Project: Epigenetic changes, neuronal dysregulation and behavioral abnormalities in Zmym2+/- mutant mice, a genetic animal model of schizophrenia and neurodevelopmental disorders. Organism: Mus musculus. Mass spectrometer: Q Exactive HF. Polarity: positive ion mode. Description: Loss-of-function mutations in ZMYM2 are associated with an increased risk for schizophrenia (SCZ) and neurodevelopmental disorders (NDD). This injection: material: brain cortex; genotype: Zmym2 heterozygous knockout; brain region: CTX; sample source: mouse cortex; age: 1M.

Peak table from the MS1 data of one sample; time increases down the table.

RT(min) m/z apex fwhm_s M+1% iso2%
9.25 148.061 7.6e5 1 - -
9.25 142.027 6.4e5 2 - -
9.25 198.186 1.8e6 3 - -
9.25 265.177 8.7e5 8 - -
9.26 119.090 7.8e5 1 - -
9.26 138.055 5.0e5 1 - -
9.27 114.067 1.4e6 2 - -
9.27 204.123 8.7e5 1 - -
9.27 143.997 5.8e5 3 - -
9.27 151.035 6.9e5 2 - -
9.28 142.027 2.0e6 2 - -
9.29 146.118 6.4e5 3 - -
9.29 170.033 1.1e6 3 - -
9.30 198.186 1.7e6 1 - -
9.30 123.056 3.5e5 5 - -
9.30 142.027 3.0e6 1 - -
9.30 196.170 1.0e6 3 - -
9.30 204.123 9.7e5 2 - -
9.30 148.061 7.4e5 3 - -
9.30 138.055 6.0e5 2 - -
9.31 124.087 1.4e6 3 - -
9.32 114.067 1.6e6 3 - -
9.32 104.071 5.2e5 12 - -
9.33 184.986 3.9e5 6 - -
9.33 148.061 6.8e5 2 - -
9.33 124.087 1.4e6 1 - -
9.33 204.123 9.3e5 5 - -
9.34 198.186 1.9e6 3 - -
9.34 138.055 7.4e5 3 - -
9.34 175.114 3.2e5 2 - -
9.34 100.076 2.3e6 7 - -
9.34 74.097 1.9e6 5 - -
9.34 146.118 6.3e5 6 - -
9.34 127.123 2.8e5 2 - -
9.35 148.061 7.1e5 2 - -
9.35 151.035 5.2e5 2 - -
9.35 134.045 4.2e5 7 - -
9.35 101.071 2.8e5 11 - -
9.36 175.114 4.7e5 3 - -
9.36 124.087 1.4e6 4 - -
9.36 312.167 3.2e5 4 15 -
9.36 130.050 2.8e5 51 - -
9.37 118.087 2.8e6 2 - -
9.37 196.170 1.1e6 7 - -
9.37 292.198 5.1e5 6 - -
9.37 127.123 3.6e5 4 10 -
9.37 198.186 1.9e6 4 - -
9.37 116.071 3.6e5 19 - -
9.37 123.056 3.5e5 9 - -
9.37 577.367 3.0e5 4 - -
9.37 104.107 3.1e6 3 - -
9.38 74.097 1.9e6 3 - -
9.38 84.960 1.1e6 3 - -
9.38 151.035 4.8e5 1 - -
9.38 176.116 1.2e6 7 7 -
9.38 306.188 1.1e6 6 - -
9.38 349.231 7.0e5 4 11 -
9.39 114.067 1.2e6 3 - -
9.40 216.086 6.1e5 14 - -
9.40 143.997 3.8e5 4 - -
9.40 189.135 3.8e5 2 - -
9.41 124.087 1.3e6 1 - -
9.41 175.115 4.5e5 3 - -
9.42 146.118 5.7e5 2 - -
9.42 134.045 3.8e5 2 - -
9.42 184.986 3.7e5 14 - -
9.43 104.071 4.5e5 1 8 -
9.43 118.087 2.3e6 1 - -
9.43 175.122 8.4e5 1 - -
9.43 175.125 4.4e5 6 - -
9.43 112.087 3.1e5 2 - -
9.44 198.186 1.9e6 1 - -
9.44 189.135 6.3e5 4 10 -
9.44 74.097 1.8e6 3 - -
9.44 118.087 2.4e6 2 - -
9.44 175.115 3.9e5 2 - -
9.45 84.960 9.3e5 11 - -
9.45 112.087 4.7e5 3 - -
9.46 104.071 5.2e5 4 - -
9.46 146.165 3.3e5 27 - -
9.46 118.066 3.0e5 16 - -
9.47 124.087 1.4e6 5 - -
9.47 204.123 6.9e5 5 - -
9.47 158.027 5.6e5 18 - -
9.47 367.143 4.5e5 4 15 -
9.47 144.982 3.3e5 8 - -
9.47 198.186 1.9e6 6 - -
9.47 114.067 1.3e6 6 - -
9.47 196.170 1.1e6 3 - -
9.47 156.077 8.3e5 3 - -
9.47 74.097 1.7e6 2 - -
9.47 148.061 7.0e5 2 - -
9.48 104.107 2.2e6 6 - -
9.49 176.123 1.5e6 1 - -
9.49 112.087 3.6e5 1 - -
9.49 134.045 3.4e5 3 - -
9.50 118.087 2.1e6 3 - -
9.50 196.170 1.1e6 3 - -
9.50 74.097 1.7e6 1 - -
9.50 156.077 8.3e5 1 - -
9.53 124.087 1.3e6 2 - -
9.53 74.097 1.7e6 3 - -
9.54 114.067 1.4e6 2 - -
9.54 176.123 9.3e5 1 - -
9.54 148.061 6.1e5 3 - -
9.54 104.071 5.1e5 4 - -
9.54 159.121 4.2e5 5 5 -
9.54 143.997 3.6e5 4 - -
9.54 134.045 3.4e5 2 - -
9.55 147.113 1.9e6 1 - -
9.55 196.170 1.0e6 2 - -
9.57 134.045 3.3e5 3 - -
9.58 196.170 1.0e6 3 - -
9.58 104.071 4.9e5 2 - -
9.58 123.056 3.3e5 3 - -
9.58 86.060 2.8e5 3 - -
9.58 74.097 1.6e6 3 - -
9.59 156.077 1.5e6 8 6 -
9.59 176.122 1.4e6 3 - -
9.59 84.081 1.0e6 2 - -
9.59 133.097 2.8e5 11 6 -
9.59 170.033 4.4e5 4 - -
9.60 72.081 1.7e6 2 - -
9.60 104.107 1.4e6 2 - -
9.61 189.135 2.8e6 5 - -
9.61 84.081 1.3e6 1 6 -
9.61 134.045 3.0e5 1 - -
9.61 74.097 1.6e6 4 - -
9.62 162.113 3.1e6 4 - -
9.62 148.061 5.4e5 4 - -
9.62 129.103 3.8e5 5 7 -
9.62 144.982 2.9e5 12 - -
9.62 169.095 2.9e5 4 8 -
9.62 100.076 2.2e6 8 - -
9.62 198.186 1.8e6 4 - -
9.62 196.170 1.0e6 2 - -
9.62 84.960 7.1e5 1 - -
9.63 104.107 1.2e6 3 - -
9.63 72.081 2.4e6 2 5 -
9.63 89.107 1.4e6 3 - -
9.63 104.071 4.3e5 3 - -
9.63 134.045 2.8e5 1 - -
9.64 203.151 3.3e5 5 - -
9.64 143.997 3.1e5 5 - -
9.65 89.107 1.4e6 2 4 -
9.65 84.960 6.7e5 52 - -
9.65 114.067 1.1e6 3 - -
9.66 100.076 2.1e6 1 - -
9.66 196.170 1.0e6 3 - -
9.66 170.033 3.9e5 3 - -
9.67 118.087 1.7e6 1 - -
9.67 123.056 3.2e5 2 - -
9.67 125.987 2.9e6 1 - -
9.67 74.097 1.6e6 4 - -
9.67 189.135 1.1e6 3 - -
9.67 156.077 5.1e5 2 - -
9.68 162.113 2.3e6 6 - -
9.68 124.087 1.2e6 2 - -
9.68 104.107 1.1e6 5 - -
9.68 114.067 1.1e6 4 - -
9.68 148.061 5.5e5 2 - -
9.69 216.086 4.6e5 18 - -
9.70 118.087 1.7e6 3 - -
9.70 196.170 9.9e5 3 - -
9.70 156.077 3.2e5 6 - -
9.70 100.076 2.1e6 2 - -
9.71 124.087 1.1e6 2 - -
9.71 148.061 5.4e5 9 - -
9.71 191.139 2.8e5 1 - -
9.71 198.186 1.7e6 3 - -
9.71 143.997 3.0e5 4 - -
9.71 134.045 3.0e5 4 7 -
9.72 144.982 2.7e5 2 - -
9.72 100.076 2.0e6 1 - -
9.72 191.139 5.7e5 1 - -
9.72 158.027 4.2e5 2 - -
9.72 104.071 4.2e5 2 - -
9.75 229.155 2.1e6 2 12 1
9.75 124.087 1.1e6 2 - -
9.75 114.067 1.1e6 2 - -
9.75 100.076 2.1e6 2 - -
9.75 191.139 9.2e5 3 10 -
9.75 158.027 4.3e5 1 - -
9.75 125.987 2.8e6 4 - -
9.76 124.087 1.2e6 1 - -
9.76 229.155 2.1e6 1 - -
9.76 118.087 1.5e6 1 - -
9.76 114.067 1.0e6 1 - -
9.76 104.107 9.1e5 1 - -
9.77 130.087 4.0e5 7 - -
9.77 123.056 3.3e5 3 - -
9.77 134.045 2.9e5 3 - -
9.77 124.087 1.1e6 2 - -
9.77 144.982 2.8e5 2 - -
9.78 247.167 2.3e6 11 - -
9.78 162.113 1.5e6 8 - -
9.78 196.170 1.0e6 3 - -
9.78 104.107 9.2e5 9 - -
9.78 100.076 2.2e6 1 - -
9.78 198.186 1.7e6 1 - -
9.78 104.071 4.3e5 4 - -
9.80 158.027 4.4e5 3 - -
9.81 100.076 2.1e6 2 - -
9.81 196.170 1.0e6 2 - -
9.81 144.102 6.9e5 2 - -
9.81 146.165 3.7e5 8 - -
9.82 118.087 1.3e6 2 - -
9.82 114.067 1.0e6 2 - -
9.82 100.076 2.2e6 2 - -
9.82 144.102 8.0e5 1 - -
9.82 104.071 4.3e5 4 - -
9.82 143.997 2.9e5 6 - -
9.84 125.987 2.6e6 4 - -
9.84 198.186 1.8e6 6 - -
9.84 196.170 9.8e5 2 - -
9.84 144.102 7.4e5 3 8 -
9.85 142.027 1.1e6 4 - -
9.85 126.103 1.0e6 1 - -
9.85 203.151 6.5e5 1 - -
9.86 124.087 1.1e6 3 - -
9.86 114.067 1.1e6 5 - -
9.86 147.113 7.6e5 2 - -
9.86 148.061 4.9e5 4 - -
9.86 125.987 2.4e6 2 - -
9.86 196.170 9.6e5 2 - -
9.88 132.077 2.4e6 3 - -
9.88 74.097 1.5e6 3 - -
9.88 142.027 9.9e5 1 - -
9.88 158.027 4.4e5 5 - -
9.88 123.056 3.3e5 7 - -
9.88 124.087 1.1e6 1 - -
9.88 196.170 9.4e5 1 - -
9.88 104.071 4.0e5 3 - -
9.89 126.103 2.3e6 1 - -
9.90 142.027 9.5e5 1 - -
9.90 123.056 3.1e5 2 - -
9.91 146.165 3.9e5 3 - -
9.91 74.097 1.4e6 1 - -
9.91 162.113 8.2e5 2 - -
9.92 126.103 2.5e6 3 - -
9.92 104.107 6.6e5 15 - -
9.92 204.154 3.1e5 6 3 -
9.92 118.087 1.3e6 2 - -
9.92 124.087 1.1e6 2 - -
9.92 158.027 4.7e5 2 - -
9.92 146.165 4.6e5 4 - -
9.93 196.170 1.0e6 2 - -
9.93 125.987 2.4e6 2 - -
9.93 161.129 2.3e6 7 7 -
9.93 132.077 2.2e6 5 - -
9.93 198.186 1.7e6 2 - -
9.94 74.097 1.5e6 2 - -
9.94 148.061 4.6e5 2 - -
9.94 144.982 2.8e5 6 - -
9.94 130.087 2.8e5 6 - -
9.95 123.056 3.3e5 2 - -
9.95 125.987 2.3e6 12 - -
9.95 175.119 2.1e6 1 - -
9.95 126.103 1.4e6 3 - -
9.96 167.013 1.3e6 2 - -
9.96 198.186 1.8e6 3 - -
9.96 100.076 2.1e6 1 - -
9.96 74.097 1.4e6 2 - -
9.97 175.119 2.5e6 2 - -
9.97 158.027 4.8e5 2 - -
9.98 123.056 3.3e5 3 - -
9.99 124.087 1.1e6 2 - -
9.99 118.065 2.7e5 6 - -
9.99 132.077 2.4e6 2 - -
9.99 247.167 2.1e6 12 - -
9.99 114.067 1.3e6 9 - -
9.99 147.113 5.5e5 3 - -
9.99 189.171 3.2e5 6 10 -
9.99 100.076 2.0e6 2 - -
9.99 158.027 4.7e5 2 - -
10.00 74.097 1.5e6 2 - -
10.00 122.072 6.5e5 2 - -
10.01 100.076 2.2e6 3 - -
10.01 216.086 4.8e5 24 - -
10.01 122.072 7.4e5 1 8 -
10.01 147.113 4.4e5 1 - -
10.01 123.056 3.8e5 1 - -
10.02 227.114 2.4e6 6 9 -
10.02 144.048 2.9e5 3 6 -
10.02 267.108 2.8e5 5 14 -
10.03 122.072 7.7e5 3 8 -
10.03 147.113 4.5e5 1 - -
10.03 156.077 3.1e5 3 - -
10.03 266.115 7.7e5 6 6 5
10.03 123.056 3.3e5 1 - -
10.04 124.087 1.1e6 3 - -
10.04 74.097 1.4e6 1 - -
10.05 158.027 4.8e5 3 - -
10.05 146.165 4.4e5 7 - -
10.05 118.087 1.2e6 8 - -
10.05 148.061 4.8e5 20 - -
10.06 175.119 2.3e6 10 - -
10.06 100.076 2.2e6 5 - -
10.06 198.186 1.8e6 7 - -
10.06 167.013 1.3e6 10 - -
10.06 124.087 1.1e6 1 - -
10.06 170.093 5.3e5 2 - -
10.06 147.113 4.7e5 3 - -
10.06 104.071 4.5e5 15 - -
10.06 123.056 3.7e5 2 - -
10.07 74.097 1.4e6 6 - -
10.07 157.080 2.8e5 2 - -
10.08 132.077 2.4e6 2 - -
10.08 170.093 7.8e5 2 - -
10.09 158.027 4.7e5 2 - -
10.09 147.113 4.3e5 2 - -
10.09 123.056 3.2e5 1 - -
10.09 110.072 5.7e5 2 5 -
10.10 188.176 2.2e6 3 9 -
10.10 124.087 1.0e6 1 - -
10.10 170.093 8.8e5 5 8 -
10.10 223.119 3.9e5 5 - -
10.10 279.085 3.4e5 5 14 9
10.11 132.077 2.7e6 2 - -
10.11 231.116 5.9e5 99 - -
10.11 263.112 3.4e5 5 - -
10.11 196.170 1.1e6 10 - -
10.12 124.087 1.1e6 2 - -
10.12 142.027 6.5e5 3 - -
10.12 158.027 4.8e5 3 - -
10.12 147.113 4.5e5 2 - -
10.12 146.165 4.3e5 2 - -
10.13 118.087 1.2e6 2 - -
10.13 100.076 2.2e6 2 6 -
10.13 449.624 4.1e5 6 85 -
10.14 198.186 1.8e6 2 - -
10.14 147.113 3.6e5 1 - -
10.14 123.056 3.6e5 7 - -
10.14 125.987 1.9e6 1 - -
10.15 132.077 2.7e6 3 - -
10.15 203.151 3.9e5 3 - -
10.15 74.097 1.2e6 2 - -
10.15 114.067 1.0e6 2 - -
10.16 147.113 3.4e5 1 - -
10.16 241.155 1.8e6 2 - -
10.16 198.186 1.7e6 1 - -
10.16 124.087 1.0e6 1 - -
10.17 104.071 4.0e5 5 - -
10.17 196.170 9.7e5 2 - -
10.17 118.065 2.8e5 9 - -
10.18 146.165 4.5e5 1 - -
10.18 147.113 3.0e5 1 - -
10.18 74.097 1.2e6 2 - -
10.18 142.027 5.8e5 2 - -
10.18 158.027 4.6e5 3 - -
10.19 125.987 1.9e6 3 - -
10.20 118.087 1.1e6 2 - -
10.20 158.027 4.5e5 1 - -
10.21 125.987 2.0e6 3 - -
10.21 74.097 1.4e6 1 - -
10.21 146.165 5.0e5 2 - -
10.21 104.107 4.4e5 7 - -
10.21 100.076 2.1e6 3 - -
10.21 124.087 1.0e6 2 - -
10.22 158.027 4.7e5 2 - -
10.22 196.170 1.0e6 3 - -
10.23 247.167 2.0e6 6 - -
10.23 175.119 4.7e5 3 - -
10.24 162.132 8.8e5 2 4 -
10.24 144.102 1.5e6 3 - -
10.24 118.087 1.1e6 3 - -
10.24 124.087 1.1e6 2 - -
10.24 123.056 3.4e5 8 - -
10.25 100.076 2.1e6 3 - -
10.25 198.186 1.8e6 6 - -
10.25 74.097 1.4e6 2 - -
10.25 114.067 1.1e6 3 - -
10.25 104.071 4.4e5 2 - -
10.25 156.077 4.0e5 7 - -
10.26 247.167 1.9e6 3 - -
10.26 144.102 1.7e6 3 8 -
10.26 132.077 1.5e6 4 - -
10.26 146.165 4.9e5 3 - -
10.26 158.027 4.6e5 1 8 -
10.26 125.987 1.9e6 3 - -
10.26 231.116 5.2e5 5 - -
10.26 216.086 4.8e5 8 - -
10.27 118.087 1.1e6 3 - -
10.27 118.065 2.9e5 3 - -
10.28 100.076 2.2e6 4 - -
10.30 125.987 1.6e6 1 - -
10.30 162.132 6.7e5 4 - -
10.30 132.077 1.2e6 1 - -
10.30 196.170 9.9e5 2 - -
10.31 118.087 1.1e6 2 - -
10.31 144.102 1.0e6 2 - -
10.31 104.107 3.6e5 7 - -
10.31 247.167 1.8e6 2 - -
10.31 124.087 1.0e6 5 - -
10.31 114.067 1.1e6 3 - -
10.31 175.119 4.0e5 2 - -
10.32 74.097 1.2e6 2 - -
10.32 118.065 2.8e5 3 - -
10.32 158.027 5.3e5 7 - -
10.32 231.116 5.1e5 2 - -
